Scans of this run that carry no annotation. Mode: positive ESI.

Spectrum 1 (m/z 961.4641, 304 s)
{"mzs": [155.0684,173.0787,177.0520,411.1466,469.2436,492.2469,536.2425,560.2761,642.3170,668.3076,686.3154,687.3049,750.3212,785.4030,786.4194,811.3847,818.3627,819.3669,820.3859,943.4462,959.4595,961.4565], "intensities": [96,76,127,98,91,166,171,129,126,71,191,103,68,165,74,86,426,180,104,104,81,999]}

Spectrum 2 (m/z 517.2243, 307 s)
{"mzs": [140.0662,142.9370,144.9304,145.1305,175.1138,183.1164,317.1832,353.2081,399.2220,427.1075,515.3076,517.2204], "intensities": [41,999,78,102,39,50,52,45,40,37,42,128]}

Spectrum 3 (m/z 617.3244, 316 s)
{"mzs": [168.0033,180.1004,181.1032,289.9401,290.9284,311.9493,331.9549,351.9561,371.9633,373.9748,393.9669,395.9654,413.9795,415.9760,416.9515,455.9875,475.9918,477.9883,520.0083,540.0074,540.9962,558.0135], "intensities": [42,999,164,46,58,60,59,52,56,52,117,48,130,115,48,182,144,355,37,739,49,264]}

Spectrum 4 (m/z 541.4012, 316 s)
{"mzs": [287.0404,539.3806,541.3979], "intensities": [38,999,405]}

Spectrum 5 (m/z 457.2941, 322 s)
{"mzs": [107.0469,147.1131,210.1240,211.1325,238.1107,266.1130,266.1532,267.1581,413.2669,414.2690,418.2662,447.2351,457.2928], "intensities": [56,36,143,116,64,45,999,286,64,62,45,32,253]}

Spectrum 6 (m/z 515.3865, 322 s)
{"mzs": [145.1311,325.2599,429.2282,430.2338,447.2409,448.2491,461.2225,465.2518,466.2530,467.2597,475.2440,483.2529], "intensities": [57,23,190,57,256,64,22,999,207,62,25,23]}

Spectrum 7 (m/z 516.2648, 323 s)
{"mzs": [180.1019,429.2333,430.2305,431.2458,447.2431,448.2472,449.2570,465.1906,465.2503,466.2543,467.2599,468.2687,469.2471,483.2679], "intensities": [31,238,102,24,298,77,27,21,999,318,91,22,32,25]}

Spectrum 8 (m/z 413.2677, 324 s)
{"mzs": [105.0664,107.0840,121.1008,123.0772,133.0991,145.1048,147.1137,149.0967,159.1117,187.1459,189.1328,201.1671,203.1800,229.1556,241.1920,243.1658,376.1787,397.3149,413.2661], "intensities": [75,106,54,88,65,150,61,54,53,81,78,81,78,95,88,55,53,155,999]}

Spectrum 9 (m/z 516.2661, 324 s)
{"mzs": [119.0829,145.1327,180.1013,188.9155,224.0607,236.1159,296.2124,337.2588,367.1505,368.1589,429.2340,430.2327,431.2377,447.2402,448.2458,449.2556,465.2530,466.2541,467.2613,475.3351,483.2608,493.2442], "intensities": [27,40,134,22,46,25,23,37,62,27,253,112,39,355,64,73,999,294,52,35,25,27]}

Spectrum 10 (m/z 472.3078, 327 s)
{"mzs": [180.1038,411.2206,413.2651,414.2574,429.2297,430.2281,435.2466,436.2473,447.2400,448.2469,465.2539,466.2555,467.2665,472.3131], "intensities": [59,107,147,56,355,90,578,164,546,104,999,263,48,97]}

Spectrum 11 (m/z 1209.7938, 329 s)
{"mzs": [435.2469,819.5094,820.5117,821.5110,822.5188,825.5245,1209.7920], "intensities": [24,999,482,186,58,36,87]}

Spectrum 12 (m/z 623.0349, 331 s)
{"mzs": [289.9405,329.9583,331.9551,351.9562,353.9577,393.9687,395.9629,413.9736,415.9724,455.9883,457.9856,475.9945,477.9857,478.9805,540.0059,541.0073,558.0167,559.0234,623.0323], "intensities": [45,48,54,51,38,156,37,111,86,144,46,160,365,44,793,120,259,37,999]}

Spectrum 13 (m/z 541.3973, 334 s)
{"mzs": [142.9367,212.9780,232.1691,358.2888,380.2227,391.2600,413.2405,415.2780,459.3570,482.0205,539.3022,539.3284,539.3820,541.3977], "intensities": [18,15,52,17,57,23,21,16,17,15,17,22,194,999]}

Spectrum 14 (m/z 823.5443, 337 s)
{"mzs": [339.2668,391.1096,413.3046,431.2452,433.2329,435.2414,437.2730,449.2555,450.2721,463.2408,465.2472,775.5082,787.5266,790.5170,802.5432,805.5228,806.5243,809.5290,819.5163,820.5079,821.5206,823.5406], "intensities": [54,59,70,73,249,63,87,82,57,62,56,68,59,55,55,286,124,57,251,298,175,999]}

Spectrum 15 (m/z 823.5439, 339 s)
{"mzs": [355.2599,373.2742,413.2628,429.2350,430.2370,431.2407,435.2475,436.2481,437.2502,447.2397,457.3246,465.2496,617.8785,624.3687,624.8732,625.3786,625.8792,805.5167,806.5239,819.5108,820.5081,821.5213], "intensities": [88,200,279,195,137,101,999,170,67,70,78,94,72,348,286,141,84,324,113,470,516,845]}

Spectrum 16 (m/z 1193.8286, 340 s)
{"mzs": [413.2660,414.2697,415.2723,431.2760,605.3963,605.8977,606.4008,803.5446,804.5479,805.5517,806.5542], "intensities": [811,206,34,26,143,115,47,999,500,146,22]}

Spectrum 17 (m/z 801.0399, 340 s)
{"mzs": [391.2841,413.2659,414.2698,415.2720,431.2758,605.3965,605.8981,606.3995,606.9020], "intensities": [55,999,197,24,29,284,204,100,33]}

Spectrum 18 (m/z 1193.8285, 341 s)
{"mzs": [413.2661,414.2702,415.2739,431.2769,605.3961,605.8974,606.4008,803.5450,804.5482,805.5522,806.5546], "intensities": [846,208,34,28,97,74,38,999,498,142,24]}

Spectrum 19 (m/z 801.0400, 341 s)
{"mzs": [391.2843,413.2663,414.2696,415.2733,431.2766,605.3969,605.8987,606.4002,606.9012], "intensities": [41,999,197,24,30,213,157,70,24]}

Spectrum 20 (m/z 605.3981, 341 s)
{"mzs": [309.2580,310.2620,337.2516,355.2621,356.2655,373.2740,374.2783,391.2830,392.2508,392.7484,401.2516,401.7536,402.2552,410.2579,410.7595,411.2610,411.7666,419.2653,596.3883,605.3970], "intensities": [131,27,52,220,62,284,47,103,80,33,387,161,39,918,412,148,44,29,21,999]}

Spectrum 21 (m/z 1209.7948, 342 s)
{"mzs": [435.2482,817.4946,818.4943,819.5089,820.5129,821.5137,822.5172,823.5069,824.5161,825.5253,826.5248,837.5182,838.5151,1207.7687,1209.7919], "intensities": [24,124,65,999,462,160,38,46,24,258,48,58,34,29,195]}

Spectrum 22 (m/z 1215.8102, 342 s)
{"mzs": [413.2645,414.2708,435.2457,605.4023,819.5103,820.5168,821.5135,822.5117,823.5065,824.5123,825.5255,826.5288,827.5339,828.5314,1211.7880,1212.8007], "intensities": [40,22,119,26,71,131,150,40,208,123,999,423,151,26,37,29]}

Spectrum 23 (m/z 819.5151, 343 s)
{"mzs": [391.2796,413.2693,425.2762,427.2230,428.2231,429.2459,430.2445,431.2422,433.2340,435.2499,605.3989,605.8929,622.3517,622.8547,623.3658,623.8618,624.3683,624.8680,815.4846,816.4838,817.4957,819.5032], "intensities": [153,93,75,108,87,263,117,84,70,136,135,75,86,129,435,244,493,192,74,79,999,864]}

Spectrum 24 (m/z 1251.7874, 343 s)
{"mzs": [391.2866,392.2824,469.2088,470.2093,471.2239,472.2253,473.2235,474.2260,817.4893,823.5085,824.5121,825.5201,826.5342,827.5165,845.4929,859.4875,860.4839,861.4988,862.5017,863.4987,864.5068,1249.7258], "intensities": [53,34,612,177,999,321,416,127,46,89,75,135,79,43,47,426,268,382,180,194,89,44]}

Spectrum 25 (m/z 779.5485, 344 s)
{"mzs": [309.2569,310.2599,325.2516,326.2547,327.2641,335.2362,337.2531,353.2464,354.2511,355.2619,356.2668,371.2575,372.2606,373.2722,374.2760,389.2681,390.2707,391.2834,392.2869], "intensities": [92,21,196,51,22,21,36,96,24,199,48,999,276,358,97,242,64,216,52]}

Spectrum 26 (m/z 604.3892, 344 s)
{"mzs": [371.2589,372.2634,373.2716,408.2422,408.7441,409.2492,409.7505,410.2553,411.2517,417.2461,417.7493,418.2539,418.7560,419.2556,426.2519,426.7536,427.2548,427.7569,428.2486,602.3728,602.8740,604.3827], "intensities": [105,29,38,265,159,261,143,40,43,203,91,202,61,34,999,531,171,49,31,189,136,125]}

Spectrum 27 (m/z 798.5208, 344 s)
{"mzs": [411.2502,412.2537,413.2639,602.3729,602.8754,603.3788,603.8818,604.3853], "intensities": [999,240,123,62,48,57,33,26]}

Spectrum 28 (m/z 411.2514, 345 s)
{"mzs": [105.0683,119.0843,131.0850,133.0991,145.0994,146.1032,147.1157,159.1152,161.1313,199.1445,213.1631,325.2535,326.2547,409.2039,411.2500], "intensities": [7,8,6,6,17,5,15,6,7,10,6,13,7,15,999]}

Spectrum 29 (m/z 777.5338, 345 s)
{"mzs": [309.2567,325.2518,326.2549,335.2380,353.2466,355.2633,371.2577,372.2612,373.2713,374.2761,389.2685,390.2714,391.2839], "intensities": [30,220,42,25,100,56,999,278,113,29,229,65,69]}

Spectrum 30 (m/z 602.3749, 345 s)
{"mzs": [371.2569,372.2589,389.2709,408.2409,408.7442,409.2493,409.7523,411.2492,417.2482,417.7494,418.2556,418.7557,426.2519,426.7549,427.2542,427.7599,428.2506,602.3705], "intensities": [129,23,28,255,143,142,43,45,175,103,102,51,999,486,163,40,27,220]}

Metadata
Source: Homo sapiens
Acquired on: maXis
Preparation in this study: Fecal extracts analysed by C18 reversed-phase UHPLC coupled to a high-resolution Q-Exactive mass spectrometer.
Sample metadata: material: feces; clinical group: Crohn's disease
Study: IBD Severity Part 2 Human Samples
Tags: Human, IBD, Fecal, Serum
